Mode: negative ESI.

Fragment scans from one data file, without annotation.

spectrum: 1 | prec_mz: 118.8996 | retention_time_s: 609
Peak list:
118.900 = 1000
118.926 = 933

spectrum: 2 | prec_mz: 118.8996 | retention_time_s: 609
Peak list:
118.900 = 979
118.926 = 1000

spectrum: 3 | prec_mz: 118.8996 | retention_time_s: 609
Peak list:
118.900 = 874
118.926 = 1000

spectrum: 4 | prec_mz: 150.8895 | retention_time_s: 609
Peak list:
148.895 = 47
150.889 = 1000

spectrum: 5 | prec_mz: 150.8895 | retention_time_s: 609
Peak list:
118.900 = 1000
150.890 = 254

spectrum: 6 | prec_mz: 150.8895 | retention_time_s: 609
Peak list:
118.900 = 1000
150.890 = 263

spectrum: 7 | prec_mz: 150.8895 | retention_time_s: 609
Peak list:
118.900 = 1000
150.889 = 273

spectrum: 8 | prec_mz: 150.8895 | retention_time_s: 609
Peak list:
118.900 = 1000
150.890 = 262

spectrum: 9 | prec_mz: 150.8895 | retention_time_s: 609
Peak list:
118.900 = 1000
150.890 = 290

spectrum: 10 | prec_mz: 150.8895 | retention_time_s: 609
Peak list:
118.900 = 1000
150.890 = 278

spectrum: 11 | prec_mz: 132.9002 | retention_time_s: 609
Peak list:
132.900 = 1000

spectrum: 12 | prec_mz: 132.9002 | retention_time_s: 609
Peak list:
115.921 = 131
132.900 = 1000

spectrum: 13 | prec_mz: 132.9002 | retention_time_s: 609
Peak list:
115.921 = 319
132.900 = 1000

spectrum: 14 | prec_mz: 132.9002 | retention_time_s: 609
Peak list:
115.921 = 371
132.900 = 1000

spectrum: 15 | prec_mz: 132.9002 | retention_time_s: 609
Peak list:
115.921 = 488
132.900 = 1000

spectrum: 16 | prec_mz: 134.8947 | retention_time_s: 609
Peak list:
132.900 = 52
134.895 = 1000

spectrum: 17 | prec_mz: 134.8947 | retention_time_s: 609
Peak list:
99.926 = 16
134.895 = 1000

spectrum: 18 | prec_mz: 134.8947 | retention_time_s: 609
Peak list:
99.926 = 16
134.895 = 1000

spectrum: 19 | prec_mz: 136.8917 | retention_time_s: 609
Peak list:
99.926 = 12
136.892 = 1000

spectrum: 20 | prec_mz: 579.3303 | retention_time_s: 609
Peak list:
99.926 = 267
100.934 = 125
106.041 = 79
112.986 = 152
113.926 = 52
115.921 = 1000
116.921 = 116
116.928 = 682
117.929 = 74
118.900 = 50
134.895 = 929
135.895 = 107
135.971 = 164
136.892 = 300
139.002 = 49
144.923 = 211
150.889 = 79
579.330 = 89

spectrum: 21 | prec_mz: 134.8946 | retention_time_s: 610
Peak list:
99.926 = 15
134.895 = 1000

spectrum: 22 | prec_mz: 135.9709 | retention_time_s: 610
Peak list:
80.965 = 187
135.971 = 1000

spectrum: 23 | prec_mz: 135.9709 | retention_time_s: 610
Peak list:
80.965 = 188
135.971 = 1000

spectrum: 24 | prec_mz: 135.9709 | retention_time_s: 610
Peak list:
135.895 = 533
135.971 = 1000

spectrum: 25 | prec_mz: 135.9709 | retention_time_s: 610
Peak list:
135.895 = 477
135.971 = 1000

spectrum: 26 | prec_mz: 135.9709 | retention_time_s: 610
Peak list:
135.895 = 577
135.971 = 1000

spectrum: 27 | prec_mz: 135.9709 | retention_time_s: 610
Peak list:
135.895 = 540
135.971 = 1000

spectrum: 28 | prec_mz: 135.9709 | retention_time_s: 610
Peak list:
80.965 = 188
135.971 = 1000

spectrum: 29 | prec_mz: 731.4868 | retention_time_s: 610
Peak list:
731.487 = 1000

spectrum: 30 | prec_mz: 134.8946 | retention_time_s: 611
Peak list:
134.895 = 1000

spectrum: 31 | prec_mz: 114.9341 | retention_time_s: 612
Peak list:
114.934 = 1000

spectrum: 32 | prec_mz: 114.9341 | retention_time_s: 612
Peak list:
97.931 = 175
99.926 = 59
114.934 = 1000

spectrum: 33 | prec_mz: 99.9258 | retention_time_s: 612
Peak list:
97.931 = 53
99.926 = 1000

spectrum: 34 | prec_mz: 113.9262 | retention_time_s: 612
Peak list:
113.926 = 1000

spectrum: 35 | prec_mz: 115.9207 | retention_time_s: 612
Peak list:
113.926 = 52
115.921 = 1000

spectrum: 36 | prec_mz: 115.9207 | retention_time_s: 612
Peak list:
99.926 = 189
115.921 = 1000

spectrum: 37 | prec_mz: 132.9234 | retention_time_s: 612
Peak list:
115.921 = 1000
132.924 = 89

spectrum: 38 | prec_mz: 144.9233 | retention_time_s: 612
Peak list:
142.929 = 52
144.923 = 1000

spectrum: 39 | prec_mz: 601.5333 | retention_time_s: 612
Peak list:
601.533 = 1000

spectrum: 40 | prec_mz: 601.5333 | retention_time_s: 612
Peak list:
78.959 = 423
601.534 = 1000

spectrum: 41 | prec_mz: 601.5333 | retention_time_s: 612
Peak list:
601.344 = 96
601.533 = 1000

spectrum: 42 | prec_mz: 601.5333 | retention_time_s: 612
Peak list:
601.347 = 148
601.534 = 1000

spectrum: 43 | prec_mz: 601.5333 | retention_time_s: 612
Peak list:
78.959 = 439
601.534 = 1000

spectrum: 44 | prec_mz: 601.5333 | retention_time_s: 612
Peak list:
601.534 = 1000

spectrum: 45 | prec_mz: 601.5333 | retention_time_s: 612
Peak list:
78.959 = 369
601.534 = 1000

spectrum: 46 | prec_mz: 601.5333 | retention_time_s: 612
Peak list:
78.959 = 496
601.534 = 1000

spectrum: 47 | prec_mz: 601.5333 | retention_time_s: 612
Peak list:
78.959 = 448
601.534 = 1000

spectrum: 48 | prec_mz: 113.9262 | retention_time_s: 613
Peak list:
97.931 = 241
113.926 = 1000

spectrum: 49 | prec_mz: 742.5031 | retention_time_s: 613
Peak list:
78.959 = 53
255.233 = 231
279.233 = 1000
283.264 = 143
742.512 = 942

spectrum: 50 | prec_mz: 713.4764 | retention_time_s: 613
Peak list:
713.476 = 1000

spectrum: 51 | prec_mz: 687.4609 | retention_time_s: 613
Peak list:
683.465 = 130
687.461 = 1000

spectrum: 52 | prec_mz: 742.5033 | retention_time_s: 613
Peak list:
742.503 = 1000

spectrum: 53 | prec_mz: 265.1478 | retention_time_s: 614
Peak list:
96.960 = 1000
265.148 = 608

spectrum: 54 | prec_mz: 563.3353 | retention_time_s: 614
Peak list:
563.335 = 1000

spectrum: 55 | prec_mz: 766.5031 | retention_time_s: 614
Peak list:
766.503 = 1000

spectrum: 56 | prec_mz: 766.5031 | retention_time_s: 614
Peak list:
279.233 = 1000
766.505 = 830

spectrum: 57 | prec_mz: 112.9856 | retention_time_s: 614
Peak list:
68.996 = 1000
112.986 = 49

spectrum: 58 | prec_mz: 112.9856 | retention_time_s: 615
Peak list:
68.995 = 1000
112.986 = 47

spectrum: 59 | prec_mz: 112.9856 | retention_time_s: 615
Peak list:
68.995 = 1000
112.986 = 37

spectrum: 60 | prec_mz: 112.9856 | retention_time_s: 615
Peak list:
68.996 = 1000
112.986 = 44
